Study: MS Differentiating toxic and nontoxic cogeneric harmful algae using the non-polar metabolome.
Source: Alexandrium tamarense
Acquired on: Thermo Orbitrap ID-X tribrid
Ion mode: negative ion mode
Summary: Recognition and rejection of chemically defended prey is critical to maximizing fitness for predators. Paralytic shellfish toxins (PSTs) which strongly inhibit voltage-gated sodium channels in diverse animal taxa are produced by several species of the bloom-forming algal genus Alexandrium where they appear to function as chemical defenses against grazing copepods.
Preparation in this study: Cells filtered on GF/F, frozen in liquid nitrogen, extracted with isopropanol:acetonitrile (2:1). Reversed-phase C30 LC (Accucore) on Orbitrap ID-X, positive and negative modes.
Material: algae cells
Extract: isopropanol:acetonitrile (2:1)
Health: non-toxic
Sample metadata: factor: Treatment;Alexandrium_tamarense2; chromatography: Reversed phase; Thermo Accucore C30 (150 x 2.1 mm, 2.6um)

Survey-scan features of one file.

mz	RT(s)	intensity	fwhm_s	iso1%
158.847	43	3.9e5	3	-
243.099	43	3.6e5	8	-
320.889	44	9.7e5	3	-
713.474	44	8.3e5	7	33
160.976	44	8.2e5	3	-
209.962	44	2.2e5	7	-
311.944	44	1.5e5	6	-
284.925	44	7.5e5	6	15
390.873	44	3.6e5	4	18
408.934	44	3.5e5	6	26
215.033	44	3.1e5	6	-
380.905	44	2.7e5	6	24
217.938	44	2.5e5	4	-
939.642	44	2.2e5	5	55
516.084	44	1.9e5	6	-
274.896	44	1.7e5	4	-
378.847	44	1.7e5	4	-
347.907	44	1.6e5	6	-
248.961	44	1.5e5	7	-
322.886	45	8.8e5	6	-
234.841	45	6.6e5	5	27
266.925	45	6.2e5	6	-
310.860	45	6.0e5	6	26
398.905	45	6.0e5	6	28
370.876	45	4.5e5	5	28
232.844	45	4.3e5	5	27
279.921	45	4.3e5	5	24
490.892	45	4.2e5	6	-
454.927	45	4.1e5	6	36
480.863	45	3.9e5	4	39
233.928	45	3.1e5	5	-
257.897	45	3.0e5	5	-
388.876	45	3.0e5	5	30
358.850	45	2.9e5	4	28
380.844	45	2.5e5	4	-
558.878	45	2.4e5	4	33
182.930	45	2.4e5	6	-
222.969	45	2.1e5	6	-
470.834	45	2.1e5	4	46
484.857	45	1.9e5	6	44
512.886	45	1.9e5	5	40
356.852	45	1.8e5	5	-
502.857	45	1.8e5	4	-
476.922	45	1.6e5	5	-
150.947	45	1.5e5	5	-
298.849	45	1.5e5	3	-
165.940	45	1.4e5	6	-
163.002	45	1.4e5	6	-
340.946	45	7.4e5	7	7
312.857	45	7.1e5	6	26
206.908	45	6.3e5	6	-
294.953	45	5.7e5	6	12
444.898	45	5.3e5	6	42
208.906	45	4.6e5	6	16
492.889	45	3.4e5	6	44
157.908	45	3.3e5	6	16
248.865	45	3.0e5	4	22
331.918	45	2.8e5	5	17
472.831	45	2.7e5	4	-
324.883	45	2.6e5	6	-
434.869	45	2.3e5	5	43
474.828	45	2.0e5	4	-
341.947	45	1.8e5	6	-
289.949	45	1.5e5	4	-
227.967	45	1.5e5	6	-
473.832	45	1.5e5	4	-
504.855	45	1.4e5	4	-
155.911	46	5.1e5	6	-
321.889	46	2.7e5	6	-
310.070	46	1.5e5	7	-
296.851	46	1.4e5	3	-
323.886	47	1.7e5	6	-
483.861	47	1.5e5	5	-
491.892	47	2.0e5	5	-
232.998	47	1.6e5	8	-
500.920	48	3.5e5	8	-
285.023	48	1.5e5	3	-
226.979	48	6.5e5	7	-
293.080	48	6.0e5	5	-
321.111	48	3.2e5	5	-
502.918	48	2.5e5	7	-
327.120	48	2.1e5	11	-
212.911	48	2.0e5	6	-
367.134	48	1.8e5	6	-
337.106	48	1.4e5	6	-
305.080	48	1.4e5	3	-
385.111	49	8.5e5	6	19
365.137	49	6.3e5	6	-
363.121	49	6.3e5	4	16
307.096	49	6.1e5	3	16
349.142	49	4.9e5	5	-
351.121	49	4.8e5	4	-
457.133	49	4.6e5	7	-
471.149	49	4.6e5	6	-
335.127	49	4.6e5	6	-
487.180	49	4.5e5	3	-
173.030	49	4.2e5	13	-
427.122	49	4.1e5	5	-
439.123	49	3.4e5	7	-
393.132	49	3.2e5	6	-
